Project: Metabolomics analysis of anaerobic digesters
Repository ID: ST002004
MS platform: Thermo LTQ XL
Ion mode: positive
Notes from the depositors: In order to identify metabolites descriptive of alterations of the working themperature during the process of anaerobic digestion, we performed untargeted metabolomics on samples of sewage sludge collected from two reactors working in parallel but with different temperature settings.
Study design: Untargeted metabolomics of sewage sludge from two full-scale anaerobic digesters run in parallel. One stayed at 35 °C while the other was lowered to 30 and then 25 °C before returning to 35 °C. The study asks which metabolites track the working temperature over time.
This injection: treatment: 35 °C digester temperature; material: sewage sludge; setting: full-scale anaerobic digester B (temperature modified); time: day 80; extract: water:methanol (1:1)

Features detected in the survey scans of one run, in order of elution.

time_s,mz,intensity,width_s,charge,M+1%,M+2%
486,438.378,8.1e3,10,-,-,-
486,146.980,7.8e3,31,-,-,-
487,140.001,7.6e4,42,-,-,-
487,59.059,2.7e4,9,-,-,-
487,286.106,1.5e4,29,-,-,-
487,164.099,9.0e3,23,-,-,-
487,366.202,8.8e3,8,-,-,-
488,60.044,3.7e5,11,-,-,-
488,64.015,2.3e5,10,-,-,-
488,423.274,6.9e4,13,2,49,-
488,164.106,4.8e4,10,-,-,-
488,101.069,2.6e4,18,-,-,-
488,81.987,2.2e4,22,-,-,-
488,473.319,1.5e4,8,-,-,-
488,419.724,1.5e4,23,-,-,-
488,263.142,1.4e4,11,-,-,-
488,464.333,1.1e4,11,-,-,-
488,124.086,8.7e3,72,-,-,-
488,124.088,8.4e3,20,-,-,-
488,444.204,8.0e3,9,-,-,-
489,433.739,2.7e4,13,2,43,-
489,253.084,1.4e4,6,-,-,-
489,100.112,1.3e4,11,-,-,-
489,397.710,1.0e4,15,-,-,-
489,204.994,9.7e3,12,-,-,-
490,387.247,1.1e4,13,-,-,-
491,232.190,7.9e3,9,-,-,-
492,79.989,4.1e5,3,-,-,-
492,109.075,2.9e4,11,-,-,-
492,372.347,1.1e4,41,-,-,-
492,138.938,8.6e3,16,-,-,-
492,325.072,1.2e4,13,-,-,-
493,409.259,2.3e4,22,-,-,-
493,69.045,9.2e3,15,-,-,-
493,424.278,9.2e3,12,-,-,-
494,64.015,2.5e5,7,-,-,-
494,286.107,1.9e4,44,-,-,-
494,101.072,1.7e4,7,-,-,-
494,401.262,1.4e4,6,2,47,-
494,330.238,1.2e4,14,-,-,-
494,273.030,8.7e3,13,-,-,-
495,458.349,1.5e4,12,-,-,-
495,400.254,8.9e3,22,-,-,-
495,56.049,8.4e3,10,-,-,-
496,445.288,5.5e4,13,2,50,-
496,455.752,2.7e4,13,-,-,-
496,316.223,1.0e4,16,-,-,-
497,79.989,3.5e5,5,-,-,-
497,104.107,7.7e3,12,-,-,-
498,164.106,5.4e4,13,-,-,-
498,202.180,2.7e4,13,-,-,-
498,286.120,1.8e4,17,-,-,-
498,96.921,1.1e4,32,-,-,-
499,456.254,1.9e4,14,-,-,-
499,178.125,1.7e4,32,-,-,-
499,458.296,1.4e4,11,-,-,-
499,114.091,1.3e4,39,-,-,-
499,107.055,1.1e4,13,-,-,-
499,585.408,9.1e3,5,-,-,-
499,155.154,7.9e3,14,-,-,-
500,146.094,1.4e4,6,-,-,-
500,247.209,8.1e3,13,-,-,-
501,165.109,1.9e5,55,-,-,-
501,444.280,1.1e4,20,-,-,-
501,82.970,8.0e3,53,-,-,-
501,118.086,6.2e4,17,-,-,-
501,449.216,7.9e3,18,-,-,-
502,488.230,1.2e4,17,2,56,-
503,200.023,2.2e5,27,-,-,-
503,350.068,4.9e4,31,-,-,-
503,478.266,1.6e4,13,-,-,-
503,166.113,1.3e4,16,-,-,-
503,685.487,1.2e4,13,-,-,-
503,482.404,1.0e4,10,-,-,-
503,614.428,9.9e3,18,-,-,-
503,263.178,8.0e3,9,-,-,-
503,242.087,7.7e3,10,-,-,-
504,60.044,3.6e5,12,-,-,-
504,467.300,5.6e4,11,2,36,-
504,330.263,9.5e3,13,-,-,-
504,334.045,8.8e3,12,-,-,-
505,441.736,1.5e4,18,-,-,-
505,164.049,1.5e4,66,-,-,-
505,288.117,1.2e4,23,-,-,-
505,490.317,1.2e4,10,-,-,-
505,422.267,1.1e4,13,-,-,-
505,73.076,8.8e3,14,-,-,-
506,431.272,3.7e4,16,2,32,-
506,477.765,3.0e4,9,-,-,-
506,164.171,1.5e4,56,-,-,-
506,556.386,1.4e4,11,-,-,-
506,109.076,1.4e4,10,-,-,-
506,95.024,8.4e3,13,-,-,-
506,302.305,8.0e3,16,-,-,-
506,150.094,7.5e3,13,-,-,-
507,414.321,1.7e4,27,-,-,-
507,326.068,1.1e4,15,-,-,-
507,114.091,1.1e4,13,-,-,-
508,146.093,1.9e4,13,-,-,-
508,104.992,1.6e4,28,-,-,-
